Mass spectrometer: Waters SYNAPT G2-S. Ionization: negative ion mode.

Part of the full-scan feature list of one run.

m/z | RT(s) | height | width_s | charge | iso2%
190.054 | 124 | 6.7e3 | 3 | - | -
457.183 | 124 | 4.9e3 | 5 | - | -
247.028 | 125 | 1.2e5 | 4 | 1 | 3
336.073 | 125 | 7.8e4 | 3 | - | -
242.049 | 125 | 2.7e4 | 3 | - | -
623.127 | 125 | 1.7e4 | 4 | 1 | -
175.025 | 125 | 1.6e4 | 9 | 1 | 11
160.040 | 125 | 1.5e4 | 4 | 1 | -
167.071 | 125 | 1.1e4 | 4 | - | -
212.002 | 125 | 6.8e3 | 4 | - | -
356.098 | 125 | 6.7e3 | 4 | - | -
350.129 | 125 | 5.5e3 | 4 | 1 | -
497.077 | 125 | 4.8e3 | 3 | - | -
387.130 | 125 | 4.5e3 | 5 | - | -
242.997 | 126 | 1.1e5 | 4 | 1 | 3
261.007 | 126 | 7.9e4 | 4 | 1 | 4
163.040 | 126 | 3.0e4 | 4 | 1 | -
609.147 | 126 | 1.9e4 | 4 | 1 | -
293.124 | 126 | 1.7e4 | 6 | 1 | -
333.029 | 126 | 1.0e4 | 4 | - | -
293.016 | 126 | 8.5e3 | 5 | 1 | -
119.050 | 126 | 8.2e3 | 5 | 1 | -
248.096 | 126 | 7.9e3 | 3 | - | -
181.051 | 126 | 4.5e3 | 4 | - | -
292.086 | 126 | 4.5e3 | 4 | - | -
273.008 | 127 | 2.7e5 | 4 | 1 | 2
175.061 | 127 | 9.9e4 | 3 | - | -
158.082 | 127 | 8.7e4 | 4 | 1 | -
275.023 | 127 | 8.1e4 | 5 | 1 | 4
193.050 | 127 | 5.7e4 | 4 | 1 | -
245.013 | 127 | 5.0e4 | 4 | - | -
206.046 | 127 | 4.0e4 | 6 | - | -
341.088 | 127 | 3.6e4 | 5 | 1 | 4
162.056 | 127 | 2.8e4 | 4 | - | -
151.040 | 127 | 1.4e4 | 4 | - | -
115.040 | 127 | 1.4e4 | 3 | - | -
410.088 | 127 | 7.9e3 | 4 | 1 | -
134.037 | 127 | 6.7e3 | 5 | - | -
233.012 | 127 | 6.4e3 | 6 | - | -
178.027 | 127 | 4.9e3 | 5 | - | -
327.073 | 127 | 4.8e3 | 6 | - | -
153.019 | 128 | 1.2e4 | 3 | - | -
463.089 | 128 | 5.8e3 | 4 | - | -
113.060 | 128 | 5.7e3 | 3 | - | -
258.992 | 129 | 5.3e4 | 7 | 1 | 5
433.115 | 129 | 4.5e4 | 4 | 1 | -
269.067 | 129 | 2.6e4 | 3 | - | -
179.035 | 129 | 1.2e4 | 7 | 1 | -
455.069 | 129 | 9.3e3 | 4 | 1 | -
348.131 | 129 | 7.9e3 | 7 | 1 | -
172.991 | 130 | 4.2e5 | 6 | 1 | 3
443.168 | 130 | 7.5e4 | 4 | - | -
617.167 | 130 | 2.2e4 | 3 | - | -
246.992 | 130 | 1.6e4 | 10 | 1 | 6
281.114 | 130 | 1.6e4 | 4 | - | -
294.101 | 130 | 1.3e4 | 4 | - | -
220.062 | 130 | 9.1e3 | 3 | - | -
457.183 | 130 | 5.7e3 | 4 | - | -
387.166 | 131 | 8.9e4 | 5 | 1 | -
252.088 | 131 | 5.1e4 | 5 | 1 | -
375.131 | 131 | 1.0e4 | 3 | - | -
339.112 | 131 | 5.4e3 | 4 | - | -
135.045 | 131 | 5.0e3 | 8 | 1 | -
308.098 | 132 | 9.3e4 | 4 | 1 | -
204.981 | 132 | 8.9e4 | 6 | 1 | 3
305.070 | 132 | 4.5e4 | 4 | 1 | -
158.082 | 132 | 4.2e4 | 4 | - | -
403.197 | 132 | 1.3e4 | 5 | 1 | -
463.089 | 132 | 1.1e4 | 4 | 1 | -
203.002 | 132 | 1.0e4 | 5 | - | -
230.103 | 132 | 8.3e3 | 5 | - | -
125.024 | 132 | 7.5e3 | 8 | 1 | -
239.997 | 132 | 4.8e3 | 6 | - | -
218.996 | 132 | 4.7e3 | 5 | - | -
188.093 | 132 | 4.6e3 | 5 | - | -
261.088 | 134 | 1.7e4 | 5 | - | -
363.166 | 134 | 1.2e4 | 5 | 1 | -
341.088 | 134 | 1.2e4 | 5 | - | -
338.088 | 135 | 1.0e4 | 3 | - | -
234.080 | 135 | 9.3e3 | 6 | - | -
193.035 | 135 | 8.5e3 | 6 | - | -
215.002 | 135 | 7.7e3 | 8 | - | -
389.181 | 135 | 6.6e3 | 7 | - | -
513.015 | 135 | 4.7e3 | 5 | 1 | -
431.192 | 136 | 8.7e3 | 3 | - | -
266.994 | 136 | 4.7e3 | 8 | 1 | -
245.012 | 137 | 7.8e5 | 6 | 1 | 3
178.051 | 137 | 7.7e5 | 3 | 1 | 1
188.986 | 137 | 4.0e5 | 8 | 1 | 3
230.997 | 137 | 1.6e5 | 7 | 1 | 4
134.061 | 137 | 1.5e5 | 3 | 1 | -
269.114 | 137 | 4.7e4 | 5 | - | -
364.140 | 137 | 4.5e4 | 3 | - | -
109.029 | 137 | 4.4e4 | 8 | 1 | -
399.166 | 137 | 2.3e4 | 5 | 1 | -
165.055 | 137 | 2.2e4 | 8 | 1 | -
210.077 | 137 | 1.4e4 | 4 | - | -
151.040 | 137 | 1.3e4 | 9 | 1 | -
286.002 | 137 | 1.0e4 | 7 | 1 | 5
287.125 | 137 | 9.1e3 | 5 | - | -
402.181 | 137 | 8.3e3 | 7 | - | -
250.072 | 137 | 8.0e3 | 3 | - | -
379.091 | 137 | 7.4e3 | 3 | - | -
121.065 | 137 | 4.6e3 | 8 | - | -
429.083 | 138 | 2.6e5 | 4 | - | -
404.193 | 138 | 1.3e5 | 3 | 1 | -
253.050 | 138 | 8.0e4 | 3 | 1 | -
319.140 | 138 | 2.9e4 | 4 | 1 | -
175.024 | 138 | 2.0e4 | 4 | - | -
415.161 | 138 | 7.0e3 | 4 | 1 | -
423.145 | 138 | 5.2e3 | 3 | - | -
295.130 | 139 | 2.2e5 | 3 | 1 | -
642.093 | 139 | 1.0e4 | 3 | 1 | -
222.080 | 139 | 9.3e3 | 6 | - | -
273.091 | 139 | 5.7e3 | 4 | - | -
675.103 | 139 | 4.2e3 | 4 | - | -
401.182 | 140 | 2.7e4 | 4 | - | -
459.093 | 140 | 2.2e4 | 3 | - | -
287.023 | 140 | 1.2e4 | 4 | - | -
283.061 | 140 | 4.9e3 | 3 | - | -
332.081 | 141 | 1.5e4 | 4 | - | -
387.166 | 141 | 1.5e4 | 4 | - | -
348.087 | 142 | 1.2e5 | 5 | 1 | -
708.129 | 142 | 1.0e5 | 5 | 1 | 12
741.139 | 142 | 1.9e4 | 5 | - | -
495.119 | 142 | 1.4e4 | 5 | - | -
212.002 | 143 | 5.2e5 | 12 | 1 | 3
222.026 | 143 | 4.0e4 | 4 | - | -
371.134 | 143 | 3.7e4 | 4 | - | -
261.007 | 143 | 1.5e4 | 19 | - | -
129.055 | 143 | 5.4e3 | 6 | - | -
404.193 | 145 | 1.4e5 | 4 | 1 | -
617.203 | 145 | 3.3e4 | 4 | - | -
403.197 | 145 | 7.7e3 | 7 | - | -
256.065 | 146 | 7.4e3 | 3 | - | -
301.140 | 146 | 5.8e3 | 7 | - | -
347.135 | 146 | 5.1e3 | 8 | 1 | -
480.005 | 146 | 5.0e3 | 13 | 1 | -
415.161 | 146 | 4.8e3 | 5 | - | -
221.045 | 147 | 6.6e3 | 3 | - | -
180.066 | 147 | 6.1e3 | 3 | - | -
446.995 | 147 | 6.0e3 | 11 | 1 | 10
212.093 | 147 | 4.9e3 | 7 | - | -
236.060 | 147 | 4.6e3 | 8 | - | -
250.072 | 148 | 2.0e4 | 3 | 1 | -
295.130 | 148 | 7.2e3 | 4 | - | -
132.030 | 148 | 4.7e3 | 3 | - | -
243.124 | 149 | 4.9e3 | 3 | - | -
299.077 | 150 | 2.2e4 | 4 | 1 | -
275.023 | 150 | 7.2e3 | 11 | - | -
113.024 | 150 | 4.9e3 | 5 | - | -
431.099 | 151 | 1.5e5 | 4 | 1 | 3
146.061 | 151 | 2.3e4 | 6 | - | -
190.051 | 151 | 2.1e4 | 5 | - | -
863.206 | 151 | 1.9e4 | 4 | 1 | -
172.098 | 151 | 1.8e4 | 3 | - | -
435.142 | 151 | 1.8e4 | 3 | - | -
644.109 | 151 | 1.7e4 | 4 | 1 | -
255.066 | 151 | 1.1e4 | 4 | - | -
130.087 | 151 | 8.9e3 | 3 | - | -
175.025 | 151 | 8.7e3 | 5 | - | -
193.035 | 151 | 5.1e3 | 5 | - | -
222.077 | 151 | 4.7e3 | 4 | - | -
225.113 | 152 | 1.1e4 | 4 | - | -
293.016 | 152 | 9.5e3 | 5 | 1 | 9
201.113 | 152 | 8.1e3 | 3 | - | -
471.163 | 152 | 5.2e3 | 3 | - | -
172.991 | 153 | 8.7e4 | 10 | 1 | 3
192.066 | 153 | 7.0e4 | 3 | - | -
307.140 | 153 | 4.3e4 | 5 | 1 | 3
224.093 | 153 | 2.3e4 | 4 | - | -
401.182 | 153 | 1.2e4 | 7 | 1 | -
403.198 | 153 | 8.6e3 | 5 | - | -
319.139 | 153 | 7.3e3 | 6 | - | -
535.183 | 153 | 4.7e3 | 3 | - | -
404.196 | 153 | 4.3e3 | 5 | - | -
293.063 | 154 | 2.4e4 | 5 | 1 | 7
273.007 | 157 | 2.1e4 | 14 | 1 | -
418.208 | 157 | 1.7e4 | 3 | - | -
253.035 | 157 | 5.7e3 | 6 | - | -
429.083 | 158 | 1.5e4 | 3 | 1 | -
242.997 | 158 | 1.1e4 | 17 | - | -
193.050 | 158 | 5.2e3 | 15 | 1 | -
163.040 | 159 | 1.5e4 | 4 | 1 | -
119.050 | 159 | 9.8e3 | 4 | 1 | -
252.051 | 159 | 4.3e3 | 4 | - | -
172.098 | 160 | 7.1e4 | 3 | 1 | -
130.087 | 160 | 4.3e4 | 3 | - | -
159.066 | 160 | 2.3e4 | 3 | - | -
295.130 | 160 | 1.9e4 | 4 | 1 | -
115.076 | 160 | 7.9e3 | 6 | - | -
363.129 | 160 | 7.2e3 | 4 | 1 | -
405.212 | 160 | 5.9e3 | 4 | 1 | -
397.150 | 160 | 4.6e3 | 4 | 1 | -
214.108 | 161 | 1.7e4 | 5 | 1 | -
325.093 | 161 | 8.8e3 | 4 | - | -
241.108 | 161 | 4.4e3 | 4 | - | -
416.193 | 161 | 4.4e3 | 6 | - | -
189.076 | 162 | 2.1e4 | 4 | - | -
227.129 | 162 | 6.8e3 | 4 | - | -
347.134 | 162 | 5.8e3 | 5 | - | -
129.055 | 162 | 4.3e3 | 4 | - | -
371.134 | 163 | 4.3e3 | 4 | - | -
283.082 | 164 | 3.3e4 | 5 | - | -
360.148 | 164 | 7.0e3 | 5 | 1 | 8
337.039 | 164 | 5.8e3 | 26 | - | -
113.024 | 164 | 5.0e3 | 5 | - | -
182.082 | 165 | 3.2e5 | 4 | 1 | -
258.992 | 165 | 1.1e4 | 19 | 1 | 5
173.081 | 165 | 8.5e3 | 5 | - | -
380.062 | 165 | 7.9e3 | 16 | 1 | 4
334.132 | 165 | 5.1e3 | 5 | 1 | -
254.049 | 167 | 4.2e3 | 5 | 1 | -
194.046 | 168 | 1.2e5 | 5 | 1 | -
231.078 | 168 | 1.0e5 | 3 | 1 | -
150.056 | 168 | 8.4e4 | 5 | - | -
433.114 | 168 | 4.8e4 | 5 | 1 | -
376.144 | 168 | 9.1e3 | 7 | 1 | 7
347.135 | 168 | 7.6e3 | 5 | 1 | -
359.135 | 168 | 5.4e3 | 7 | - | -
479.120 | 168 | 4.7e3 | 5 | - | -
399.166 | 169 | 1.1e4 | 4 | 1 | -
535.183 | 169 | 5.4e3 | 4 | 1 | -
431.099 | 170 | 1.3e5 | 4 | 1 | -
635.199 | 170 | 1.1e4 | 4 | 1 | -
170.082 | 170 | 8.5e3 | 4 | - | -
453.081 | 170 | 6.2e3 | 4 | 1 | -
380.175 | 170 | 4.8e3 | 5 | 1 | -
644.109 | 170 | 4.5e3 | 4 | 1 | -
375.166 | 171 | 1.3e4 | 4 | - | -
374.136 | 171 | 1.1e4 | 3 | 1 | -
345.156 | 172 | 1.1e4 | 4 | 1 | -
218.997 | 172 | 7.4e3 | 21 | 1 | 6
549.163 | 172 | 5.8e3 | 4 | 1 | -
293.016 | 172 | 5.0e3 | 8 | 1 | 13
401.182 | 173 | 1.3e4 | 7 | 1 | -
297.098 | 173 | 9.4e3 | 4 | - | -
266.994 | 173 | 5.0e3 | 19 | - | -
245.012 | 174 | 2.4e5 | 10 | 1 | 3
242.140 | 174 | 2.9e4 | 4 | 1 | -
303.181 | 174 | 2.3e4 | 4 | - | -
403.198 | 174 | 1.5e4 | 6 | 1 | 4
184.098 | 175 | 1.0e6 | 5 | 1 | 1
212.002 | 175 | 3.3e5 | 11 | 1 | 3
172.098 | 175 | 2.9e4 | 3 | - | -
430.208 | 175 | 2.1e4 | 4 | 1 | -
140.108 | 175 | 1.8e4 | 5 | - | -
445.078 | 176 | 2.2e5 | 5 | 1 | 3
891.164 | 176 | 7.8e4 | 5 | - | -
269.046 | 176 | 7.0e4 | 7 | 1 | -
658.088 | 176 | 1.7e4 | 5 | 1 | -
175.024 | 176 | 1.5e4 | 5 | - | -
194.082 | 176 | 7.6e3 | 5 | - | -
113.024 | 176 | 6.7e3 | 5 | - | -
652.166 | 176 | 5.5e3 | 4 | - | -
269.045 | 178 | 2.8e4 | 9 | - | -
165.055 | 178 | 2.6e4 | 5 | 1 | -
253.050 | 178 | 2.1e4 | 4 | 1 | -
147.045 | 178 | 1.0e4 | 4 | - | -
475.088 | 178 | 7.0e3 | 4 | 1 | -
240.124 | 179 | 7.3e3 | 5 | 1 | -
171.102 | 179 | 4.5e3 | 6 | - | -
217.108 | 180 | 3.3e4 | 5 | 1 | -
345.155 | 180 | 1.3e4 | 4 | 1 | -
447.093 | 184 | 6.2e5 | 5 | 1 | 3
895.194 | 184 | 3.7e5 | 3 | 1 | 10
271.061 | 184 | 1.1e5 | 5 | 1 | -
349.150 | 184 | 4.4e4 | 4 | 1 | 3
175.024 | 184 | 2.6e4 | 5 | 1 | -
660.103 | 184 | 1.3e4 | 4 | 1 | 11
219.123 | 184 | 1.0e4 | 4 | 1 | -
113.024 | 184 | 9.3e3 | 5 | - | -
165.019 | 184 | 7.8e3 | 4 | - | -
797.251 | 184 | 6.4e3 | 4 | 1 | -
172.097 | 185 | 2.3e5 | 4 | 1 | -
917.177 | 185 | 1.9e4 | 4 | 1 | 11
642.181 | 185 | 7.6e3 | 4 | 1 | -
128.107 | 185 | 6.6e3 | 4 | 1 | -
367.185 | 186 | 9.3e3 | 3 | - | -
308.077 | 186 | 8.2e3 | 5 | - | -
201.112 | 189 | 9.0e3 | 5 | 1 | -
183.102 | 189 | 4.8e3 | 5 | - | -
175.097 | 191 | 9.0e3 | 4 | - | -
244.118 | 192 | 1.0e4 | 4 | 1 | -
347.134 | 192 | 9.1e3 | 4 | 1 | -
361.150 | 192 | 6.0e3 | 4 | 1 | -
281.113 | 193 | 6.2e4 | 4 | 1 | 2
204.066 | 193 | 5.8e4 | 4 | 1 | -
237.124 | 193 | 6.3e3 | 4 | - | -
303.095 | 193 | 5.5e3 | 4 | 1 | -
158.061 | 193 | 4.5e3 | 4 | - | -
242.139 | 194 | 1.2e4 | 4 | 1 | -
383.171 | 195 | 2.9e4 | 4 | 1 | -
477.176 | 195 | 2.0e4 | 4 | 1 | -
345.118 | 195 | 8.4e3 | 4 | - | -
303.108 | 196 | 1.0e4 | 4 | 1 | -
385.186 | 196 | 9.8e3 | 4 | - | -
443.061 | 197 | 5.2e3 | 6 | 1 | -
445.077 | 198 | 1.4e4 | 6 | 1 | -
359.135 | 198 | 5.7e3 | 5 | - | -
265.119 | 200 | 3.1e4 | 5 | 1 | -
419.098 | 200 | 4.3e3 | 5 | - | -
477.176 | 201 | 9.1e4 | 5 | 1 | 4
361.150 | 201 | 2.1e4 | 5 | - | -
322.096 | 201 | 4.8e3 | 5 | - | -
203.001 | 202 | 3.9e4 | 30 | - | -
123.044 | 202 | 4.3e3 | 29 | 1 | -
206.081 | 203 | 2.8e5 | 4 | 1 | 1
295.082 | 203 | 1.5e4 | 4 | - | -
385.186 | 203 | 1.5e4 | 5 | 1 | -
121.029 | 203 | 1.3e4 | 4 | 1 | -
435.153 | 203 | 1.2e4 | 4 | 1 | -
162.092 | 203 | 9.9e3 | 5 | 1 | -
466.111 | 203 | 5.1e3 | 4 | - | -
237.040 | 203 | 5.0e3 | 4 | 1 | -
399.165 | 204 | 7.3e3 | 4 | 1 | -
433.207 | 204 | 5.6e3 | 5 | - | -
347.170 | 205 | 5.7e3 | 6 | 1 | -
325.140 | 208 | 4.3e4 | 5 | 1 | -
266.139 | 208 | 1.0e4 | 5 | - | -
387.202 | 209 | 4.1e5 | 7 | 1 | 2
775.412 | 209 | 4.6e4 | 5 | 1 | 9
449.108 | 209 | 2.6e4 | 5 | 1 | 3
837.317 | 209 | 1.1e4 | 5 | 1 | -
797.393 | 209 | 9.9e3 | 5 | 1 | -
273.076 | 209 | 9.9e3 | 5 | - | -
455.189 | 209 | 4.8e3 | 8 | 1 | -
433.114 | 211 | 7.8e3 | 5 | 1 | -
201.113 | 211 | 6.4e3 | 7 | 1 | -
363.166 | 211 | 5.7e3 | 7 | 1 | 3
445.077 | 212 | 5.9e3 | 6 | 1 | -
277.128 | 213 | 6.0e3 | 6 | - | -
447.093 | 214 | 1.6e5 | 4 | 1 | -
469.075 | 214 | 1.3e4 | 5 | 1 | 5
895.193 | 214 | 7.7e3 | 4 | 1 | 16
271.061 | 214 | 4.3e3 | 4 | 1 | -
385.186 | 215 | 6.1e3 | 4 | 1 | -
325.092 | 216 | 1.1e4 | 4 | 1 | -
593.187 | 216 | 6.2e3 | 4 | 1 | 6
144.045 | 217 | 5.6e4 | 4 | 1 | -
306.137 | 217 | 9.8e3 | 4 | - | -
377.145 | 217 | 7.6e3 | 5 | 1 | -
383.170 | 217 | 6.5e3 | 4 | 1 | -
239.128 | 218 | 5.3e3 | 4 | - | -
210.076 | 218 | 4.6e3 | 4 | - | -
216.123 | 219 | 3.1e4 | 4 | - | -
277.129 | 219 | 1.1e4 | 5 | 1 | -
116.034 | 219 | 8.9e3 | 5 | - | -
449.108 | 220 | 4.4e3 | 5 | 1 | -
417.119 | 222 | 4.0e5 | 5 | 1 | 3
835.246 | 222 | 1.0e5 | 5 | 1 | 10
857.227 | 222 | 1.4e4 | 4 | 1 | 14
439.101 | 222 | 7.2e3 | 5 | 1 | -
355.103 | 225 | 5.9e3 | 4 | - | -
289.165 | 225 | 5.9e3 | 4 | - | -
204.066 | 226 | 6.7e5 | 5 | 1 | 1
160.076 | 226 | 2.3e5 | 5 | 1 | -
431.122 | 226 | 5.7e4 | 5 | 1 | 3
103.055 | 226 | 1.8e4 | 5 | 1 | -
130.066 | 226 | 1.6e4 | 5 | 1 | -
132.081 | 226 | 1.5e4 | 5 | 1 | -
389.218 | 226 | 1.3e4 | 5 | 1 | 3
652.162 | 226 | 1.1e4 | 5 | 1 | -
117.070 | 226 | 8.2e3 | 5 | 1 | -
658.178 | 226 | 4.9e3 | 6 | - | -
447.094 | 227 | 3.2e4 | 5 | 1 | 5
295.129 | 227 | 2.5e4 | 4 | 1 | -
644.175 | 228 | 1.0e4 | 4 | 1 | 11
865.218 | 228 | 5.1e3 | 4 | 1 | -
417.119 | 230 | 9.4e5 | 6 | 1 | 2
835.246 | 230 | 3.8e5 | 5 | 1 | 9
857.228 | 230 | 3.1e4 | 5 | 1 | 12
175.024 | 230 | 8.5e3 | 6 | 1 | -
113.024 | 230 | 5.8e3 | 6 | 1 | -
1055.800 | 230 | 4.8e3 | 5 | 1 | -
439.101 | 231 | 5.9e3 | 6 | 1 | 6
433.114 | 233 | 1.8e4 | 5 | 1 | -
321.155 | 233 | 4.3e3 | 5 | 1 | 5
383.171 | 234 | 1.2e4 | 5 | 1 | -
254.139 | 235 | 1.5e4 | 4 | 1 | -
187.097 | 242 | 7.7e4 | 6 | 1 | 1
209.079 | 242 | 1.2e4 | 6 | 1 | -
125.097 | 242 | 1.1e4 | 6 | 1 | -
237.124 | 245 | 2.8e4 | 5 | 1 | 4
341.124 | 245 | 1.2e4 | 6 | 1 | -
195.113 | 245 | 5.6e3 | 5 | - | -
485.166 | 246 | 9.1e3 | 4 | 1 | -
203.128 | 246 | 8.3e3 | 6 | 1 | -
387.166 | 252 | 7.3e3 | 5 | 1 | -
489.140 | 252 | 5.3e3 | 5 | 1 | 5
214.108 | 252 | 5.0e3 | 6 | 1 | -
361.186 | 255 | 5.5e3 | 6 | 1 | -
194.082 | 256 | 5.5e3 | 5 | - | -
269.045 | 257 | 2.6e4 | 4 | 1 | -
268.064 | 258 | 9.9e3 | 21 | 1 | -
385.187 | 259 | 2.0e5 | 4 | 1 | 2
771.381 | 259 | 1.1e4 | 4 | 1 | -
453.174 | 259 | 6.0e3 | 5 | 1 | 5
793.363 | 259 | 4.6e3 | 4 | 1 | -
433.114 | 261 | 5.4e3 | 5 | 1 | 6
